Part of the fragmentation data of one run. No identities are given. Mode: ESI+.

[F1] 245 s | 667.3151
* 180.1005, int 7
* 216.0291, int 7
* 216.1293, int 8
* 278.0635, int 9
* 307.1118, int 10
* 319.1119, int 17
* 379.1321, int 100
* 380.1367, int 14
* 634.9243, int 9
* 667.3167, int 10

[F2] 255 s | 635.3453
* 86.9631, int 5
* 148.0739, int 25
* 180.1023, int 7
* 202.0840, int 42
* 204.0642, int 9
* 206.0793, int 23
* 303.1510, int 6
* 327.1664, int 9
* 331.1634, int 100
* 557.3588, int 7

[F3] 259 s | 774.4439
* 83.0857, int 5
* 180.1022, int 44
* 197.1071, int 29
* 345.1808, int 6
* 357.1815, int 100
* 365.2638, int 5
* 416.3332, int 5
* 482.2637, int 5
* 605.5525, int 5
* 649.3592, int 6

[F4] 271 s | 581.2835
* 133.0649, int 42
* 139.0388, int 8
* 151.0394, int 100
* 168.1024, int 41
* 180.1019, int 44
* 257.1660, int 10
* 264.9031, int 8
* 271.0968, int 100
* 289.1078, int 81
* 293.1863, int 37

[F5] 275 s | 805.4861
* 148.1124, int 29
* 180.1021, int 100
* 209.1284, int 17
* 305.1860, int 23
* 388.2239, int 14
* 513.3078, int 14

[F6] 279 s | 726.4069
* 136.1122, int 12
* 162.0912, int 6
* 180.1021, int 48
* 309.1440, int 100

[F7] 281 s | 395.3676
* 67.0549, int 5
* 95.0857, int 4
* 105.0704, int 4
* 107.0490, int 43
* 159.1169, int 6
* 229.1342, int 27
* 289.1545, int 100
* 290.1574, int 8
* 366.8958, int 4
* 395.3698, int 34

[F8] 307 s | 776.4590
* 180.1021, int 100
* 181.1053, int 4
* 299.1751, int 6
* 359.1971, int 18
* 484.2812, int 22

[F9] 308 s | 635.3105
* 180.1020, int 15
* 224.0599, int 24
* 242.0704, int 10
* 331.1332, int 11
* 349.1443, int 100
* 350.1487, int 7
* 367.1542, int 31
* 385.1447, int 6
* 456.2173, int 9
* 510.2281, int 12

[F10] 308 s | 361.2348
* 83.0852, int 10
* 126.0912, int 10
* 162.8466, int 8
* 236.1652, int 10
* 278.2932, int 8
* 314.0851, int 8
* 361.2353, int 100

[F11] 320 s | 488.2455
* 307.1143, int 5
* 409.1822, int 12
* 411.1986, int 74
* 412.2035, int 11
* 429.2092, int 100
* 430.2134, int 12
* 446.2152, int 4
* 447.2208, int 40

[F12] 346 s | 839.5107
* 357.2788, int 12
* 408.1760, int 12
* 409.1816, int 23
* 410.1935, int 20
* 411.1979, int 100
* 412.2013, int 12
* 427.1965, int 13
* 428.1999, int 28
* 429.2093, int 75
* 447.2213, int 6

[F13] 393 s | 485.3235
* 135.1810, int 5
* 139.0874, int 6
* 187.0370, int 32
* 193.8884, int 5
* 321.2758, int 23
* 485.3229, int 100

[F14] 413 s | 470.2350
* 98.9844, int 6
* 155.0107, int 13
* 429.2100, int 14
* 446.2235, int 6
* 447.2201, int 100
* 448.2233, int 17

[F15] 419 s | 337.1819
* 72.9376, int 4
* 90.9478, int 6
* 165.0364, int 5
* 179.0520, int 5
* 251.0733, int 5
* 257.0826, int 5
* 331.1354, int 6
* 333.1517, int 16
* 335.1672, int 66
* 337.1830, int 100

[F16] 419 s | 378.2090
* 331.1361, int 4
* 333.1511, int 9
* 335.1671, int 44
* 336.1837, int 7
* 337.1828, int 100
* 338.1859, int 13
* 353.1784, int 8
* 355.1936, int 56
* 356.1965, int 9

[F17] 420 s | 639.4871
* 321.2102, int 40
* 339.2213, int 100
* 340.2245, int 9
* 357.2318, int 67
* 358.2353, int 6
* 375.2425, int 5
* 639.4883, int 9

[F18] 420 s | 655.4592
* 335.1668, int 19
* 336.1832, int 21
* 337.1830, int 100
* 338.1860, int 11
* 354.1969, int 6
* 355.1940, int 56
* 356.1971, int 7
* 373.2046, int 4

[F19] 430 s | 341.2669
* 60.0451, int 4
* 62.9974, int 3
* 69.0702, int 3
* 71.0860, int 3
* 71.9111, int 2
* 83.0855, int 3
* 95.0862, int 3
* 194.8306, int 3
* 341.2664, int 100

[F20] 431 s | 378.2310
* 337.2053, int 49
* 338.2086, int 4
* 355.2162, int 100
* 356.2199, int 9
* 373.2271, int 12

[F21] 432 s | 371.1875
* 55.9350, int 15
* 72.9374, int 7
* 90.9479, int 8
* 273.0779, int 8
* 285.0790, int 13
* 295.0990, int 16
* 350.1546, int 31
* 351.1587, int 27
* 353.1776, int 24
* 371.1887, int 100

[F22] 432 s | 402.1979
* 81.0701, int 4
* 263.0616, int 6
* 281.0728, int 8
* 343.1616, int 18
* 359.1558, int 4
* 361.1721, int 34
* 362.1752, int 4
* 377.1671, int 4
* 379.1829, int 100
* 380.1865, int 10

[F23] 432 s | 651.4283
* 351.1620, int 11
* 352.1794, int 7
* 353.1781, int 33
* 369.1715, int 5
* 370.1920, int 14
* 371.1888, int 100
* 372.1920, int 10
* 651.4297, int 5

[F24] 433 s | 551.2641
* 110.1459, int 2
* 408.2310, int 2
* 423.2540, int 5
* 449.2365, int 2
* 451.2506, int 7
* 489.3168, int 2
* 495.2777, int 7
* 523.2719, int 22
* 524.2732, int 7
* 551.2656, int 100

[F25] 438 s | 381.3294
* 62.8891, int 4
* 67.0400, int 5
* 129.0479, int 20
* 145.0430, int 22
* 381.3299, int 100

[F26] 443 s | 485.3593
* 129.1637, int 2
* 190.0099, int 2
* 321.2750, int 15
* 322.2809, int 9
* 368.2733, int 2
* 372.3033, int 2
* 485.3603, int 100

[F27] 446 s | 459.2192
* 165.0915, int 22
* 307.1345, int 43
* 308.1540, int 25
* 309.1513, int 87
* 321.1512, int 66
* 325.1473, int 7
* 326.1648, int 27
* 327.1628, int 68
* 339.1633, int 38
* 459.2212, int 100

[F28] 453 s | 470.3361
* 83.0087, int 3
* 120.9185, int 3
* 131.0411, int 4
* 208.2034, int 3
* 248.8820, int 5
* 321.2762, int 41
* 470.3369, int 100

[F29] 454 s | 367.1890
* 116.9720, int 43
* 116.9849, int 28
* 173.0111, int 48
* 174.9902, int 69
* 177.0061, int 40
* 181.0528, int 23
* 189.0059, int 74
* 203.0215, int 23
* 303.1465, int 100
* 321.1577, int 68

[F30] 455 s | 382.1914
* 55.9348, int 16
* 72.9374, int 22
* 113.9639, int 100
* 129.0481, int 43
* 131.9744, int 47
* 145.0428, int 20
* 151.9774, int 14
* 188.0135, int 15
* 336.1607, int 16
* 364.3224, int 14

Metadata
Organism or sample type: Homo sapiens
Acquired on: Q Exactive
Method: C18 RP-UHPLC Q Exactive positive
Material: feces
Project: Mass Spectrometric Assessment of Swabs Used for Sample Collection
